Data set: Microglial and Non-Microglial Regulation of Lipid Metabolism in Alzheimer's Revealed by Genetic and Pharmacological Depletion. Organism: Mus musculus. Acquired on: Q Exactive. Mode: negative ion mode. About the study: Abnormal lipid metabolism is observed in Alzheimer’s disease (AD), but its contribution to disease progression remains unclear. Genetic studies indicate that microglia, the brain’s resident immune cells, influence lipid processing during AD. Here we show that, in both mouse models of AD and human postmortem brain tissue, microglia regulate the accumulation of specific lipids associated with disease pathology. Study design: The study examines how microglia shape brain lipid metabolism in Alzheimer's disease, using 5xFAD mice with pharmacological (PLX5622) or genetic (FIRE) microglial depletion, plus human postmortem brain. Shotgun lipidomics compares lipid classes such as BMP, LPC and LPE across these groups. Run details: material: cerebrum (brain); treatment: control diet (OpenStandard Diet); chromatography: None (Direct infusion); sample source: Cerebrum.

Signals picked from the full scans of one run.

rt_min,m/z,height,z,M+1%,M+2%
2.50,793.436,6.7e4,-,-,-
2.50,774.935,5.3e4,-,-,-
2.50,717.939,5.1e4,-,-,-
2.50,775.546,4.9e4,1,41,-
2.50,760.440,4.5e4,-,-,-
2.50,560.960,4.5e4,-,-,-
2.50,968.942,4.4e4,-,-,-
2.50,992.417,4.3e4,-,-,-
2.50,942.806,3.6e4,1,60,-
2.50,763.509,3.5e4,-,-,-
2.50,559.295,3.3e4,-,-,-
2.50,976.782,3.0e4,-,-,-
2.50,566.952,2.8e4,-,-,-
2.50,651.628,2.8e4,1,48,-
2.50,858.468,2.6e4,-,-,-
2.50,742.537,2.6e4,-,-,-
2.50,795.442,2.5e4,-,-,-
2.50,816.529,2.3e4,-,-,-
2.51,867.929,3.3e4,-,-,-
2.53,761.899,2.4e4,-,-,-
2.57,942.420,3.8e4,-,-,-
2.57,828.896,2.9e4,-,-,-
2.57,610.281,2.6e4,-,-,-
2.57,738.506,2.3e4,-,-,-
2.63,780.949,5.3e4,-,-,-
2.63,615.376,3.5e4,-,-,-
2.63,984.813,2.9e4,-,-,-
2.63,859.522,2.8e4,-,-,-
2.63,806.495,2.4e4,-,-,-
2.63,888.556,2.4e4,-,-,-
2.64,878.495,4.4e4,1,60,-
2.64,894.942,2.4e4,-,-,-
2.73,791.936,4.0e4,-,-,-
2.79,791.935,4.5e4,-,-,-
2.87,763.508,4.0e4,-,-,-
2.87,567.534,3.3e4,-,-,-
2.87,976.781,3.2e4,-,-,-
2.87,751.545,3.1e4,-,-,-
2.87,748.525,3.1e4,-,-,-
2.87,681.528,2.5e4,-,-,-
2.88,627.409,5.0e4,-,-,-
2.88,778.557,2.8e4,-,-,-
2.88,600.510,2.8e4,-,-,-
2.88,711.435,2.8e4,-,-,-
2.88,761.514,2.6e4,-,-,-
2.88,600.381,2.3e4,-,-,-
2.89,609.452,3.0e4,-,-,-
2.97,748.524,2.5e4,-,-,-
2.98,924.924,2.9e4,-,-,-
3.07,909.927,3.6e4,-,-,-
3.07,833.515,3.2e4,-,-,-
3.07,600.944,2.9e4,-,-,-
3.07,748.524,2.9e4,-,-,-
3.07,962.970,2.7e4,-,-,-
3.07,808.512,2.6e4,1,59,-
3.07,728.375,2.4e4,-,-,-
3.08,739.379,3.4e4,-,-,-
3.08,711.435,2.7e4,-,-,-
3.09,575.955,3.0e4,-,-,-
3.09,733.933,2.4e4,-,-,-
3.09,791.936,4.5e4,-,-,-
3.09,681.441,3.3e4,-,-,-
3.09,996.972,2.7e4,-,-,-
3.09,651.627,2.6e4,-,-,-
3.13,708.944,3.2e4,-,-,-
3.19,791.937,3.2e4,-,-,-
3.30,925.923,1.6e6,-,-,-
3.30,875.926,1.5e6,1,15,-
3.30,975.919,1.4e6,1,13,-
3.30,825.930,1.4e6,1,22,-
3.30,958.918,1.4e6,1,26,-
3.30,842.930,1.3e6,-,-,-
3.30,908.922,1.3e6,1,37,-
3.30,742.937,1.3e6,1,6,-
3.30,792.934,1.2e6,-,-,-
3.30,892.927,1.2e6,-,-,-
3.30,942.923,1.1e6,-,-,-
3.30,775.933,1.1e6,1,29,-
3.30,991.915,9.7e5,1,95,11
3.30,858.925,9.7e5,1,66,-
3.30,692.940,9.5e5,-,-,-
3.30,642.944,8.6e5,-,-,-
3.30,941.918,8.6e5,-,-,-
3.30,709.941,8.2e5,-,-,-
3.30,659.945,8.1e5,-,-,-
3.30,609.947,7.7e5,-,-,-
3.30,725.936,7.6e5,1,40,-
3.30,759.938,7.6e5,-,-,-
3.30,809.934,7.3e5,-,-,-
3.30,559.951,6.9e5,-,-,-
3.30,808.929,6.7e5,-,-,-
3.30,926.424,6.5e5,-,-,-
3.30,592.947,6.0e5,-,-,-
3.30,976.421,5.8e5,-,-,-
3.30,959.420,5.6e5,2,65,-
3.30,675.939,5.6e5,1,53,-
3.30,876.428,5.1e5,-,-,-
3.30,974.918,5.0e5,-,-,-
3.30,891.924,5.0e5,-,-,-
3.30,909.424,4.9e5,2,98,-
3.30,758.931,4.7e5,-,-,-
3.30,843.432,4.4e5,-,-,-
3.30,793.435,4.2e5,-,-,-
3.30,841.929,4.1e5,-,-,-
3.30,924.924,4.1e5,-,-,-
3.30,943.425,4.1e5,-,-,-
3.30,893.428,4.0e5,-,-,-
3.30,826.431,4.0e5,2,77,-
3.30,992.416,3.8e5,1,87,-
3.30,626.949,3.5e5,-,-,-
3.30,576.952,3.4e5,-,-,-
3.30,776.434,3.3e5,2,95,-
3.30,625.942,3.2e5,-,-,-
3.30,859.427,3.2e5,1,70,-
3.30,693.443,3.1e5,-,-,-
3.30,942.420,3.1e5,-,-,-
3.30,743.439,3.0e5,-,-,-
3.30,874.928,2.8e5,-,-,-
3.30,900.924,2.6e5,-,-,-
3.30,741.940,2.5e5,-,-,-
3.30,810.436,2.5e5,-,-,-
3.30,933.920,2.5e5,-,-,-
3.30,726.438,2.4e5,2,125,-
3.30,824.933,2.4e5,-,-,-
3.30,809.430,2.4e5,-,-,-
3.30,983.916,2.4e5,-,-,-
3.30,708.936,2.4e5,-,-,-
3.30,867.929,2.3e5,-,-,-
3.30,850.927,2.3e5,-,-,-
3.30,950.920,2.3e5,-,-,-
3.30,957.921,2.2e5,-,-,-
3.30,717.939,2.2e5,-,-,-
3.30,660.446,2.2e5,-,-,-
3.30,760.439,2.2e5,-,-,-
3.30,710.444,2.1e5,-,-,-
3.30,791.935,2.0e5,-,-,-
3.30,883.923,2.0e5,-,-,-
3.30,817.932,2.0e5,-,-,-
3.30,619.413,2.0e5,2,68,-
3.30,767.935,2.0e5,-,-,-
3.30,892.425,1.9e5,-,-,-
3.30,643.445,1.9e5,-,-,-
3.30,800.931,1.8e5,-,-,-
3.30,641.946,1.8e5,-,-,-
3.30,907.924,1.8e5,-,-,-
3.30,975.421,1.8e5,-,-,-
3.30,610.449,1.8e5,-,-,-
3.30,774.935,1.8e5,-,-,-
3.30,575.945,1.7e5,-,-,-
3.30,667.942,1.7e5,-,-,-
3.30,878.600,1.7e5,-,-,-
3.30,750.934,1.7e5,-,-,-
3.30,691.943,1.6e5,-,-,-
3.30,593.448,1.6e5,-,-,-
3.30,558.953,1.6e5,-,-,-
3.30,990.920,1.5e5,-,-,-
3.30,658.948,1.5e5,-,-,-
3.30,690.943,1.5e5,-,-,-
3.30,617.945,1.5e5,-,-,-
3.30,560.452,1.5e5,-,-,-
3.30,584.949,1.4e5,-,-,-
3.30,904.616,1.3e5,-,-,-
3.30,833.927,1.3e5,-,-,-
3.30,634.946,1.3e5,-,-,-
3.30,749.492,1.3e5,-,-,-
3.30,734.939,1.3e5,-,-,-
3.30,608.951,1.3e5,-,-,-
3.30,684.942,1.3e5,-,-,-
3.30,700.937,1.2e5,-,-,-
3.30,591.949,1.2e5,-,-,-
3.30,862.605,1.2e5,-,-,-
3.30,890.929,1.2e5,-,-,-
3.30,676.440,1.2e5,-,-,-
3.30,759.433,1.2e5,-,-,-
3.30,857.928,1.1e5,-,-,-
3.30,650.941,1.1e5,1,56,-
3.30,956.920,1.1e5,-,-,-
3.30,724.942,1.0e5,-,-,-
3.30,940.923,9.7e4,-,-,-
3.30,968.941,8.8e4,-,-,-
3.30,751.000,8.5e4,-,-,-
3.30,601.950,8.4e4,-,-,-
3.30,736.985,7.9e4,-,-,-
3.30,577.453,7.9e4,-,-,-
3.30,756.934,7.7e4,-,-,-
3.30,668.961,7.2e4,-,-,-
3.30,768.954,6.9e4,-,-,-
3.30,724.986,6.8e4,-,-,-
3.30,640.946,6.6e4,-,-,-
3.30,773.490,6.3e4,-,-,-
3.30,568.967,5.7e4,-,-,-
3.30,659.450,5.7e4,-,-,-
3.30,740.940,5.7e4,-,-,-
3.30,656.941,5.4e4,-,-,-
3.30,595.913,4.8e4,-,-,-
3.30,828.896,4.8e4,-,-,-
3.30,811.896,4.7e4,-,-,-
3.30,906.924,4.5e4,-,-,-
3.30,618.446,3.9e4,-,-,-
3.30,806.931,3.6e4,-,-,-
3.31,834.526,5.5e6,1,54,14
3.31,678.432,4.7e6,1,37,9
3.31,885.546,2.2e6,-,-,-
3.31,788.542,1.3e6,1,49,-
3.31,786.526,4.6e5,-,-,-
3.31,889.624,3.8e5,1,55,-
3.31,838.557,3.6e5,1,51,-
3.31,591.401,2.2e5,-,-,-
3.31,884.534,2.1e5,-,-,-
3.31,811.529,2.0e5,1,24,-
3.31,832.511,1.9e5,1,52,-
3.31,760.510,1.7e5,1,51,-
3.31,701.510,1.2e5,-,-,-
3.31,790.936,1.1e5,-,-,-
3.31,567.948,1.1e5,-,-,-
3.31,590.949,1.1e5,-,-,-
3.31,878.494,1.0e5,1,64,-
3.31,695.475,9.7e4,-,-,-
3.31,909.547,8.6e4,-,-,-
3.31,888.555,8.6e4,-,-,-
3.31,624.952,8.2e4,-,-,-
3.31,739.001,7.6e4,-,-,-
3.31,680.955,7.5e4,-,-,-
3.31,626.443,7.2e4,-,-,-
3.31,674.482,7.1e4,-,-,-
3.31,907.635,7.0e4,-,-,-
3.31,814.558,6.9e4,-,-,-
3.31,658.938,6.9e4,-,-,-
3.31,804.573,6.7e4,-,-,-
3.31,575.955,5.4e4,-,-,-
3.31,674.942,5.4e4,-,-,-
3.31,776.557,5.3e4,-,-,-
3.31,780.948,5.0e4,-,-,-
3.31,600.944,4.9e4,-,-,-
3.31,809.515,4.7e4,-,-,-
3.31,797.529,4.5e4,-,-,-
3.31,567.460,4.0e4,-,-,-
3.31,557.380,3.9e4,-,-,-
3.31,853.843,3.8e4,-,-,-
3.31,787.852,3.6e4,-,-,-
3.31,984.812,3.4e4,-,-,-
3.31,559.294,3.2e4,-,-,-
3.31,821.854,3.0e4,-,-,-
3.31,922.917,2.8e4,-,-,-
3.32,865.499,9.6e4,-,-,-
3.32,761.993,8.0e4,-,-,-
3.32,757.383,6.9e4,-,-,-
3.32,573.327,6.8e4,-,-,-
3.32,720.857,6.7e4,-,-,-
3.32,780.516,6.6e4,-,-,-
3.32,817.577,6.0e4,-,-,-
3.32,911.888,5.3e4,-,-,-
3.32,864.566,4.7e4,-,-,-
3.32,574.955,4.1e4,-,-,-
3.32,927.934,4.1e4,-,-,-
3.32,628.909,3.9e4,-,-,-
3.32,661.544,3.8e4,-,-,-
3.32,695.906,3.8e4,-,-,-
3.32,551.954,3.7e4,-,-,-
3.32,765.524,3.6e4,-,-,-
3.32,778.900,3.4e4,-,-,-
3.32,937.938,3.1e4,-,-,-
3.32,920.941,2.6e4,-,-,-
3.32,738.958,2.4e4,-,-,-
3.33,770.951,4.3e4,-,-,-
3.33,842.948,3.0e4,-,-,-
3.33,555.424,2.6e4,-,-,-
3.34,617.354,4.6e4,-,-,-
3.34,650.401,3.5e4,-,-,-
3.34,553.185,3.1e4,-,-,-
3.34,566.951,3.0e4,-,-,-
3.35,816.573,8.0e4,-,-,-
3.35,741.379,5.2e4,-,-,-
3.35,957.785,4.1e4,-,-,-
3.35,744.951,2.8e4,-,-,-
3.36,856.928,8.1e4,-,-,-
3.36,842.428,2.8e4,-,-,-
3.36,592.965,2.6e4,-,-,-
3.37,837.535,1.5e5,-,-,-
3.37,790.550,8.4e4,-,-,-
3.37,859.521,7.4e4,-,-,-
3.37,570.407,4.5e4,-,-,-
3.37,678.906,3.6e4,-,-,-
3.37,721.519,3.6e4,-,-,-
3.37,805.576,3.5e4,-,-,-
3.37,645.386,3.3e4,-,-,-
3.37,601.514,2.9e4,-,-,-
3.37,727.373,1.6e5,-,-,-
3.37,882.526,1.4e5,-,-,-
3.37,748.522,8.1e4,-,-,-
3.37,637.539,7.8e4,-,-,-
3.37,572.350,7.0e4,-,-,-
3.37,576.446,5.1e4,-,-,-
3.37,609.452,4.5e4,-,-,-
3.37,553.518,3.7e4,-,-,-
3.37,645.910,3.6e4,-,-,-
3.37,597.426,3.6e4,-,-,-
3.37,844.944,3.5e4,-,-,-
3.38,580.961,8.7e4,-,-,-
3.38,866.502,5.3e4,-,-,-
3.38,607.456,4.9e4,-,-,-
3.38,628.412,4.0e4,-,-,-
3.38,804.952,3.2e4,-,-,-
3.39,745.483,8.3e4,-,-,-
3.39,737.995,8.3e4,-,-,-
3.39,863.562,7.8e4,-,-,-
3.39,723.494,6.9e4,-,-,-
3.39,719.397,5.6e4,-,-,-
3.39,603.424,5.2e4,-,-,-
3.39,702.513,5.1e4,-,-,-
3.39,627.450,4.4e4,-,-,-
3.39,936.839,4.1e4,-,-,-
3.39,861.891,4.0e4,-,-,-
3.39,773.993,3.8e4,-,-,-
3.39,609.580,3.7e4,-,-,-
3.39,783.930,3.6e4,-,-,-
3.39,892.485,3.5e4,-,-,-
3.39,573.375,3.3e4,-,-,-
3.39,896.979,3.2e4,-,-,-
3.40,572.306,1.2e6,-,-,-
3.40,585.362,2.2e5,-,-,-
3.40,718.464,1.7e5,-,-,-
3.40,569.403,1.1e5,-,-,-
3.40,658.380,1.0e5,1,37,-
3.40,670.459,9.5e4,-,-,-
3.40,574.313,7.7e4,-,-,-
3.40,983.809,5.6e4,-,-,-
3.40,679.658,4.8e4,-,-,-
3.40,757.934,4.1e4,-,-,-
3.40,902.950,3.7e4,-,-,-
3.40,842.588,3.6e4,-,-,-
3.40,777.561,3.3e4,-,-,-
3.40,950.921,3.2e4,-,-,-
3.40,582.435,2.8e4,-,-,-
3.40,588.301,2.8e4,-,-,-
3.41,627.409,1.0e5,-,-,-
3.41,918.831,6.5e4,-,-,-
3.41,817.533,3.6e4,-,-,-
3.41,860.432,3.2e4,-,-,-
3.42,921.847,1.0e5,-,-,-
3.42,788.972,9.4e4,-,-,-
3.42,791.935,6.1e4,-,-,-
3.42,769.500,5.0e4,-,-,-
3.42,637.612,4.0e4,-,-,-
3.42,585.471,3.7e4,-,-,-
3.42,654.501,3.7e4,-,-,-
3.42,834.484,3.4e4,-,-,-
3.42,577.372,3.2e4,-,-,-
3.42,807.499,3.0e4,-,-,-
3.43,601.321,1.1e5,-,-,-
3.43,587.305,8.0e4,-,-,-
3.43,683.470,7.1e4,-,-,-
3.43,561.377,6.9e4,-,-,-
3.43,812.538,5.8e4,-,-,-
3.43,887.608,4.1e4,-,-,-
3.43,943.801,3.7e4,-,-,-
3.43,641.461,3.5e4,-,-,-
3.43,920.941,3.2e4,-,-,-
3.43,937.938,2.8e4,-,-,-
3.44,567.533,7.6e4,-,-,-
3.44,601.359,5.6e4,-,-,-
3.44,821.515,3.8e4,-,-,-
3.44,571.382,3.3e4,-,-,-
3.44,613.300,2.6e4,-,-,-
3.44,630.958,2.5e4,-,-,-
3.44,603.321,1.2e5,-,-,-
3.44,614.462,4.8e4,-,-,-
3.44,569.367,4.7e4,-,-,-
3.44,591.461,4.2e4,-,-,-
3.44,766.412,2.6e4,-,-,-
3.45,725.490,4.7e4,-,-,-
3.45,727.001,4.4e4,1,72,-
3.45,623.523,4.1e4,-,-,-
3.45,723.515,2.4e4,-,-,-
3.46,641.424,1.0e5,-,-,-
3.46,592.404,7.5e4,-,-,-
3.46,791.936,6.0e4,-,-,-
3.46,565.518,5.0e4,-,-,-
3.46,836.942,3.4e4,-,-,-
3.46,728.903,3.3e4,-,-,-
3.46,555.424,2.6e4,-,-,-
3.46,598.439,2.4e4,-,-,-
3.47,573.310,4.3e5,-,-,-
3.47,628.369,2.2e5,1,42,-
3.47,571.347,1.9e5,-,-,-
3.47,756.380,1.6e5,-,-,-
3.47,623.596,7.9e4,-,-,-
3.47,651.627,7.8e4,-,-,-
3.47,744.552,5.0e4,-,-,-
3.47,784.546,4.9e4,-,-,-
3.47,805.519,4.7e4,-,-,-
3.47,575.466,4.2e4,-,-,-
3.47,643.381,4.0e4,-,-,-
3.47,595.565,4.0e4,-,-,-
3.47,674.941,3.6e4,-,-,-
3.47,748.484,3.4e4,-,-,-
3.47,738.595,3.3e4,-,-,-
3.47,568.537,3.1e4,-,-,-
3.47,723.476,2.7e4,2,120,-
3.47,587.500,2.6e4,-,-,-
